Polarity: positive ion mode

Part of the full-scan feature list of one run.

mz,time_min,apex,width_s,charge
707.506,13.78,9.2e0,4,-
155.970,13.78,6.1e0,6,-
137.971,13.79,1.7e1,14,-
422.379,13.79,6.1e0,4,-
429.322,13.80,9.1e0,5,-
243.889,13.81,4.0e1,5,-
140.958,13.81,1.3e1,8,-
315.914,13.81,6.1e0,4,-
241.890,13.82,3.2e1,9,-
165.990,13.82,2.8e1,23,-
186.982,13.83,3.5e1,8,-
201.012,13.83,1.2e1,5,-
149.026,13.83,7.4e0,4,-
101.971,13.83,7.4e0,5,-
145.958,13.84,3.2e1,3,-
115.971,13.85,2.8e1,5,-
284.922,13.85,1.8e1,4,-
746.549,13.86,1.4e1,6,-
183.972,13.86,8.1e0,5,-
752.539,13.86,7.1e0,6,-
130.972,13.86,5.4e0,4,-
100.015,13.87,2.2e1,2,-
245.882,13.87,1.5e1,4,-
102.093,13.87,7.2e0,4,-
141.002,13.88,4.5e1,4,-
110.020,13.88,3.4e1,10,-
751.508,13.88,8.3e0,5,-
186.988,13.89,3.9e1,4,-
408.377,13.89,5.6e0,4,-
256.914,13.89,1.2e1,5,-
224.996,13.89,1.0e1,2,-
101.007,13.89,5.1e0,5,-
452.404,13.90,1.1e1,6,-
241.888,13.91,3.1e1,4,-
115.969,13.91,2.9e1,29,-
110.980,13.91,9.1e0,4,-
110.524,13.91,7.1e0,9,-
100.013,13.92,2.1e1,9,-
702.549,13.92,1.7e1,6,-
153.964,13.92,1.1e1,3,-
113.969,13.93,2.9e1,19,-
101.012,13.93,1.5e1,4,-
113.019,13.94,2.9e1,8,-
125.974,13.94,1.5e1,7,-
256.926,13.94,1.2e1,9,-
178.993,13.94,1.2e1,6,-
716.556,13.94,8.1e0,9,-
149.028,13.94,7.1e0,8,-
672.552,13.94,6.1e0,4,-
243.893,13.95,4.4e1,10,-
274.883,13.95,1.1e1,5,-
102.511,13.95,5.1e0,5,-
113.022,13.96,2.8e1,3,-
639.155,13.96,9.1e0,6,-
580.610,13.96,6.5e0,5,-
112.521,13.97,4.3e1,52,1
186.986,13.97,3.1e1,4,-
125.969,13.97,1.4e1,6,-
140.960,13.97,1.3e1,5,-
117.965,13.97,1.0e1,5,-
337.270,13.97,6.1e0,7,-
153.967,13.98,8.1e0,5,-
632.619,13.98,5.1e0,6,-
145.961,14.00,3.0e1,9,-
286.910,14.00,1.5e1,3,-
614.482,14.00,1.3e1,4,-
539.203,14.00,3.4e1,3,-
702.536,14.01,1.1e1,4,-
155.986,14.01,8.1e0,4,-
438.403,14.01,8.1e0,5,-
161.985,14.01,5.4e0,4,-
378.358,14.02,5.1e0,4,-
466.275,14.04,4.0e1,4,-
338.353,14.04,1.2e1,4,-
154.991,14.05,1.8e1,3,-
443.341,14.05,1.2e1,5,-
101.011,14.05,1.2e1,13,-
241.888,14.05,3.4e1,7,-
245.880,14.05,2.0e1,4,-
101.510,14.05,1.4e1,7,-
604.563,14.05,6.1e0,3,-
578.183,14.06,1.8e1,6,-
113.518,14.06,8.1e0,6,-
201.017,14.06,6.9e0,4,-
183.967,14.07,1.2e1,5,-
100.011,14.08,1.5e1,7,-
291.118,14.08,9.1e0,3,-
160.983,14.08,6.1e0,4,-
113.017,14.09,3.5e1,8,-
167.988,14.09,7.1e0,3,-
110.524,14.09,6.1e0,4,-
504.449,14.09,5.8e0,4,-
113.967,14.10,2.7e1,6,-
702.530,14.10,1.5e1,7,-
542.206,14.10,7.1e0,5,-
539.190,14.11,4.3e1,6,-
578.581,14.11,9.1e0,5,-
279.244,14.11,3.5e1,8,-
140.961,14.11,1.5e1,4,-
592.580,14.11,8.1e0,5,-
149.031,14.12,7.5e0,3,-
100.013,14.13,2.2e1,14,-
128.947,14.13,6.1e0,5,-
421.359,14.13,5.1e0,4,-
243.892,14.14,4.2e1,4,-
112.520,14.14,3.8e1,23,-
364.347,14.14,5.1e0,6,-
186.986,14.15,3.5e1,7,-
225.000,14.15,1.0e1,4,-
188.986,14.15,6.1e0,3,-
141.992,14.16,3.7e1,7,-
751.509,14.16,9.2e0,3,-
282.927,14.16,9.1e0,6,-
101.966,14.16,5.1e0,4,-
145.964,14.16,2.9e1,4,-
165.990,14.16,2.0e1,6,-
157.000,14.16,1.2e1,6,-
464.474,14.16,7.4e0,4,-
510.460,14.16,6.8e0,5,-
103.961,14.16,6.1e0,5,-
140.999,14.19,4.2e1,21,-
101.510,14.19,1.6e1,4,-
185.988,14.19,1.1e1,4,-
578.203,14.20,1.3e1,3,-
114.017,14.20,1.2e1,5,-
505.254,14.21,3.6e1,7,-
195.996,14.21,8.1e0,4,-
112.966,14.21,5.1e0,2,-
542.190,14.22,7.5e0,5,-
480.452,14.23,1.0e1,2,-
125.972,14.23,8.8e0,7,-
505.261,14.24,3.4e1,9,-
156.993,14.24,2.2e1,4,-
536.178,14.24,8.5e0,3,-
293.905,14.24,7.1e0,6,-
271.599,14.24,6.1e0,5,-
639.151,14.25,1.5e1,5,-
641.126,14.25,7.1e0,4,-
498.524,14.25,7.1e0,3,-
128.950,14.25,6.1e0,4,-
141.983,14.26,4.5e1,3,-
575.429,14.26,1.3e1,5,-
154.998,14.26,1.2e1,6,-
101.017,14.26,9.3e0,5,-
101.506,14.26,8.4e0,6,-
606.602,14.26,8.1e0,4,-
109.525,14.26,7.1e0,15,-
101.074,14.28,3.1e1,48,-
241.893,14.28,3.1e1,12,-
633.422,14.28,1.1e1,4,-
124.961,14.28,9.3e0,4,-
399.305,14.28,7.1e0,4,-
622.632,14.29,8.1e0,4,-
140.961,14.30,9.4e0,4,-
439.410,14.30,5.1e0,6,-
145.960,14.31,3.2e1,18,-
449.259,14.32,1.2e1,3,-
138.976,14.32,1.1e1,4,-
302.903,14.32,8.1e0,5,-
100.016,14.33,2.3e1,6,-
302.987,14.33,1.5e1,3,-
102.133,14.33,8.1e0,6,-
196.003,14.33,8.1e0,8,-
142.991,14.33,2.4e1,8,-
137.970,14.33,1.7e1,5,-
270.104,14.34,2.9e1,3,-
443.348,14.34,1.6e1,4,-
290.618,14.34,1.5e1,7,-
646.644,14.34,1.0e1,4,-
496.490,14.34,8.4e0,4,-
506.467,14.34,7.1e0,5,-
241.888,14.35,2.8e1,7,-
110.522,14.35,8.3e0,3,-
686.127,14.35,6.1e0,4,-
438.397,14.36,1.5e1,5,-
128.958,14.36,8.1e0,5,-
159.970,14.36,7.1e0,6,-
455.456,14.36,5.1e0,4,-
243.893,14.38,4.1e1,3,-
179.002,14.38,1.3e1,3,-
578.571,14.38,1.1e1,5,-
102.128,14.38,1.0e1,5,-
103.961,14.38,5.1e0,4,-
100.958,14.38,1.1e1,3,-
537.186,14.39,2.1e1,8,-
592.595,14.39,1.1e1,4,-
312.258,14.39,7.1e0,5,-
149.023,14.39,6.1e0,5,-
507.281,14.40,1.4e1,5,-
574.531,14.40,1.0e1,6,-
126.966,14.40,6.1e0,3,-
634.646,14.41,1.1e1,4,-
687.191,14.41,7.1e0,4,-
109.522,14.41,6.1e0,7,-
295.898,14.41,6.1e0,4,-
115.968,14.42,2.7e1,21,-
452.424,14.42,1.2e1,5,-
536.509,14.42,1.2e1,2,-
101.015,14.42,9.1e0,4,-
146.983,14.42,7.1e0,5,-
140.951,14.42,6.7e0,4,-
140.961,14.43,1.2e1,4,-
644.610,14.43,1.0e1,4,-
102.091,14.43,9.7e0,6,-
284.919,14.43,2.5e1,4,-
576.538,14.43,9.1e0,7,-
505.256,14.45,3.6e1,7,-
165.991,14.45,2.4e1,10,-
138.978,14.45,2.0e1,12,-
102.511,14.47,5.3e0,3,-
448.264,14.48,3.0e1,7,-
137.968,14.48,2.1e1,9,-
594.598,14.48,1.2e1,7,-
178.998,14.48,1.2e1,4,-
254.929,14.48,7.1e0,4,-
223.992,14.49,4.4e1,8,-
270.100,14.49,2.8e1,8,-
541.202,14.49,2.8e1,17,-
302.980,14.49,1.9e1,8,-
468.461,14.49,1.3e1,7,-
534.487,14.49,9.6e0,7,-
302.900,14.49,8.1e0,12,-
163.993,14.49,8.0e0,4,-
243.886,14.49,4.5e1,3,-
452.415,14.49,1.5e1,4,-
101.011,14.49,1.4e1,4,-
377.318,14.49,6.1e0,4,-
114.020,14.50,8.2e0,9,-
100.956,14.50,8.1e0,3,-
141.990,14.51,3.9e1,4,-
354.926,14.51,8.4e0,4,-
109.023,14.51,6.1e0,6,-
114.078,14.51,5.1e0,5,-
109.521,14.51,5.1e0,6,-
117.964,14.52,1.5e1,3,-
480.458,14.52,1.3e1,3,-
662.658,14.52,8.1e0,6,-
101.511,14.53,1.4e1,17,-
286.915,14.53,1.4e1,4,-
440.423,14.53,1.1e1,4,-
536.177,14.53,8.1e0,5,-
128.951,14.53,7.1e0,4,-
578.567,14.54,1.1e1,6,-
636.633,14.54,1.0e1,5,-
137.971,14.54,1.2e1,3,-
715.203,14.54,1.1e1,5,-
422.378,14.54,8.1e0,3,-
602.562,14.54,6.1e0,5,-
466.273,14.55,3.7e1,4,-
241.888,14.55,3.1e1,7,1
568.601,14.55,1.9e1,4,-
658.486,14.55,6.1e0,5,-
609.611,14.55,5.1e0,4,-
101.069,14.56,1.5e1,4,-
480.450,14.56,1.5e1,4,-
548.510,14.56,1.0e1,5,-
102.511,14.56,5.1e0,7,-
271.098,14.57,1.8e1,8,-
546.500,14.57,1.4e1,3,-
112.521,14.58,3.8e1,22,-
256.268,14.58,3.2e1,5,-
142.995,14.58,2.5e1,12,-
291.616,14.58,8.1e0,9,-
389.823,14.58,8.1e0,2,-
647.655,14.58,5.1e0,3,-
562.534,14.59,1.4e1,4,-
102.091,14.59,7.1e0,5,-
391.837,14.59,6.1e0,6,-
270.102,14.60,3.3e1,7,-
505.255,14.60,2.6e1,7,1
580.582,14.60,1.3e1,6,-
574.535,14.60,1.3e1,4,-
590.570,14.60,1.3e1,5,-
125.970,14.60,1.3e1,4,-
606.592,14.61,1.9e1,3,-
620.624,14.61,1.6e1,5,-
100.965,14.61,9.1e0,6,-
124.964,14.61,6.1e0,3,-
140.961,14.62,1.8e1,9,-
186.986,14.63,3.3e1,6,-
112.518,14.63,2.7e1,4,-
113.970,14.63,2.6e1,5,-
145.959,14.63,2.6e1,7,-
137.970,14.63,1.5e1,5,-
608.620,14.63,1.0e1,3,-
512.528,14.63,7.1e0,4,-
539.194,14.64,3.2e1,4,-
113.966,14.64,2.2e1,4,-
639.148,14.64,2.1e1,4,-
592.579,14.64,1.5e1,9,-
522.511,14.65,1.7e1,7,-
102.131,14.65,1.1e1,4,-
103.958,14.65,7.1e0,17,-
633.595,14.65,6.1e0,4,-
101.008,14.65,1.6e1,8,-
520.502,14.65,1.4e1,6,-
564.566,14.65,1.3e1,6,-
117.966,14.65,1.2e1,7,-
387.157,14.65,1.2e1,4,-
272.891,14.65,6.7e0,6,-
533.498,14.65,5.1e0,2,-
654.343,14.66,2.5e1,5,-
634.636,14.66,1.3e1,8,-
338.346,14.66,1.1e1,5,-
244.889,14.66,1.0e1,10,-
565.586,14.66,7.1e0,7,-
566.582,14.67,2.7e1,5,-
639.319,14.67,1.7e1,5,-
518.474,14.67,1.5e1,6,-
595.592,14.67,9.1e0,4,-
624.643,14.67,7.1e0,4,-
165.992,14.68,2.1e1,18,-
659.290,14.68,1.9e1,3,-
562.539,14.68,1.4e1,4,-
484.492,14.68,1.1e1,3,-
554.570,14.68,1.0e1,5,-
623.622,14.68,6.1e0,2,-
144.989,14.69,2.3e1,2,-
539.218,14.70,2.4e1,5,-
302.988,14.70,1.3e1,4,-
101.011,14.70,1.0e1,4,-
541.556,14.70,9.2e0,8,-
638.307,14.71,2.6e1,4,-
536.526,14.71,1.2e1,5,-
314.278,14.71,1.1e1,4,-
558.500,14.71,1.0e1,4,-
660.642,14.71,9.1e0,3,-
101.076,14.71,3.0e1,5,-
138.981,14.71,1.8e1,16,-
648.650,14.71,1.0e1,4,-
102.127,14.72,1.4e1,4,-
293.889,14.72,7.1e0,4,-
639.660,14.72,6.7e0,3,-
579.556,14.72,6.5e0,4,-
571.487,14.72,5.8e0,9,-
482.477,14.73,2.0e1,9,-
314.916,14.73,9.1e0,6,-
495.492,14.73,7.1e0,5,-
608.610,14.74,1.6e1,3,-
548.527,14.74,1.4e1,7,-
468.459,14.74,1.2e1,3,-
593.587,14.74,9.1e0,6,-
715.177,14.74,9.1e0,4,-
688.669,14.74,8.1e0,5,-
180.970,14.74,8.1e0,4,-
567.565,14.74,7.4e0,5,-
287.929,14.74,6.1e0,4,-
245.883,14.75,2.5e1,5,-
526.444,14.75,9.1e0,6,-
124.972,14.75,5.1e0,4,-
538.548,14.76,1.7e1,5,-
526.530,14.76,1.6e1,3,-
466.437,14.76,1.3e1,5,-
179.998,14.76,7.1e0,8,-
480.458,14.76,1.6e1,6,-
566.566,14.77,1.6e1,5,-
102.131,14.77,1.2e1,8,-
113.518,14.77,9.1e0,6,-
102.099,14.77,8.8e0,4,-
101.073,14.78,3.3e1,5,-
113.968,14.78,2.3e1,3,-
188.973,14.78,5.1e0,4,-
566.549,14.79,1.7e1,6,-
647.619,14.79,1.0e1,4,-
103.956,14.79,7.8e0,5,-
607.594,14.79,7.1e0,7,-
604.597,14.80,1.7e1,5,-
524.527,14.80,1.6e1,4,-
149.031,14.80,8.6e0,7,-
927.264,14.80,7.1e0,5,-
520.489,14.81,1.8e1,4,-
539.208,14.81,1.7e1,11,-
530.469,14.81,8.6e0,4,-
167.992,14.81,7.1e0,3,-
541.209,14.82,1.4e1,2,-
494.812,14.82,1.1e1,7,-
504.453,14.82,1.0e1,4,-
337.270,14.82,8.0e0,4,-
110.525,14.82,6.8e0,3,-
540.550,14.82,2.0e1,4,-
622.632,14.82,1.5e1,4,-
507.271,14.83,1.8e1,4,-
481.460,14.83,9.1e0,5,-
440.431,14.83,7.1e0,5,-
245.888,14.84,2.6e1,5,-
592.583,14.84,2.1e1,5,-
186.985,14.85,4.4e1,14,-
188.986,14.85,8.1e0,5,-
102.513,14.85,5.1e0,4,-
137.969,14.86,2.0e1,4,-
523.491,14.86,1.0e1,5,-
632.614,14.86,9.1e0,3,-
540.556,14.87,2.5e1,4,-
582.589,14.87,1.8e1,3,-
101.010,14.87,1.6e1,6,-
454.454,14.87,1.0e1,4,-
113.964,14.87,2.1e1,4,-
642.589,14.87,1.0e1,6,-
506.481,14.88,2.2e1,6,-
512.529,14.88,1.7e1,5,-
